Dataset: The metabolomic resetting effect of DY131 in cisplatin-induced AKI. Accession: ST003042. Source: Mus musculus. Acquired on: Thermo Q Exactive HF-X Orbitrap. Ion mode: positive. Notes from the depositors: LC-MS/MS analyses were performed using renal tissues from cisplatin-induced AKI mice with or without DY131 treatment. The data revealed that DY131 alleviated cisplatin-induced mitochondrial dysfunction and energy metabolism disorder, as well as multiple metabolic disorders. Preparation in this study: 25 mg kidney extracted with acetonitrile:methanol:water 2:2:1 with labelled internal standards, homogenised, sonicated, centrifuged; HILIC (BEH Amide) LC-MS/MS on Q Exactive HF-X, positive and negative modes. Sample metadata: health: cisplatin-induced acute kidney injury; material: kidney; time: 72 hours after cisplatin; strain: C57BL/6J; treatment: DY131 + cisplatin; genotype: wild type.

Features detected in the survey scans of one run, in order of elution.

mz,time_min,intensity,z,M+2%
322.1,0.52,2.4e5,1,-
445.1,0.52,2.3e5,-,-
708.6,0.52,2.1e5,-,-
429.1,0.52,2.1e5,-,-
248.1,0.52,1.9e5,-,-
713.5,0.52,1.6e5,-,-
293.2,0.52,1.5e5,-,-
704.5,0.52,1.4e5,-,-
308.0,0.52,1.4e5,-,-
382.1,0.52,1.3e5,-,-
779.3,0.52,1.2e5,-,-
256.3,0.52,9.0e4,-,-
599.5,0.52,8.3e4,-,-
623.5,0.52,7.6e4,-,-
363.3,0.52,7.5e4,-,-
504.2,0.52,6.3e4,-,-
753.5,0.52,3.6e4,-,-
307.2,0.52,2.6e4,-,-
311.2,0.54,3.7e5,-,-
670.6,0.54,1.7e5,-,-
176.1,0.54,1.4e5,-,-
781.5,0.55,1.5e5,-,-
161.1,0.55,1.5e5,-,-
285.2,0.55,1.1e5,-,-
610.6,0.55,8.1e4,-,-
590.5,0.55,6.7e4,-,-
608.5,0.55,6.4e4,-,-
644.6,0.57,4.0e5,-,-
418.2,0.57,4.0e5,-,-
226.2,0.57,3.9e5,-,-
336.3,0.57,2.9e5,-,-
401.3,0.57,2.9e5,-,-
133.1,0.57,2.9e5,-,-
354.3,0.57,2.8e5,-,-
503.2,0.57,2.5e5,-,-
574.5,0.57,2.2e5,-,-
329.2,0.57,1.7e5,-,-
149.1,0.57,1.6e5,-,-
444.4,0.57,1.3e5,-,-
618.6,0.57,1.3e5,-,-
209.2,0.57,1.3e5,-,-
600.5,0.57,1.1e5,-,-
468.3,0.57,9.9e4,-,-
163.1,0.57,8.4e4,-,-
333.3,0.57,7.9e4,-,-
104.1,0.57,6.5e4,-,-
352.3,0.58,3.9e5,1,-
145.1,0.58,3.2e5,-,-
434.3,0.58,2.9e5,-,-
210.2,0.58,2.7e5,-,-
372.2,0.58,2.7e5,-,-
403.2,0.58,2.5e5,-,-
373.1,0.58,2.2e5,-,-
492.5,0.58,2.0e5,-,-
142.1,0.58,1.4e5,-,-
167.9,0.58,9.9e4,-,-
173.1,0.58,6.7e4,-,-
279.2,0.60,4.0e5,-,-
299.3,0.60,3.4e5,-,-
436.3,0.60,3.2e5,-,-
156.1,0.60,1.4e5,-,-
261.2,0.60,1.0e5,-,-
182.2,0.60,8.5e4,-,-
858.6,0.61,3.6e5,-,-
95.1,0.61,2.8e5,-,-
105.1,0.61,2.2e5,-,-
115.1,0.61,1.9e5,-,-
131.1,0.61,1.2e5,-,-
491.5,0.61,1.0e5,-,-
191.1,0.63,3.8e5,-,-
172.1,0.63,3.7e5,-,-
627.5,0.63,2.4e5,-,-
154.1,0.63,2.1e5,-,-
246.2,0.64,1.5e5,-,-
199.0,0.65,1.7e5,-,-
90.0,0.65,1.7e5,-,-
742.6,0.67,3.7e5,-,-
140.1,0.71,3.1e5,-,-
74.1,0.71,1.5e5,-,-
867.5,0.73,2.0e5,-,-
274.3,0.73,1.5e5,-,-
112.1,0.74,1.6e5,-,-
361.3,0.76,2.6e5,-,-
470.1,0.76,1.1e5,-,-
95.1,0.79,2.6e5,-,-
191.1,0.79,2.5e5,-,-
196.1,0.79,2.5e5,-,-
137.1,0.79,1.8e5,-,-
189.1,0.79,1.5e5,-,-
185.2,0.79,1.2e5,-,-
207.2,0.79,1.2e5,-,-
140.1,0.80,3.3e5,-,-
210.2,0.80,2.6e5,-,-
148.0,0.80,1.4e5,-,-
99.1,0.80,1.3e5,-,-
94.1,0.80,8.7e4,-,-
199.1,0.80,7.3e4,-,-
102.1,0.82,3.4e5,-,-
127.1,0.82,8.3e4,-,-
212.2,0.83,2.9e5,-,-
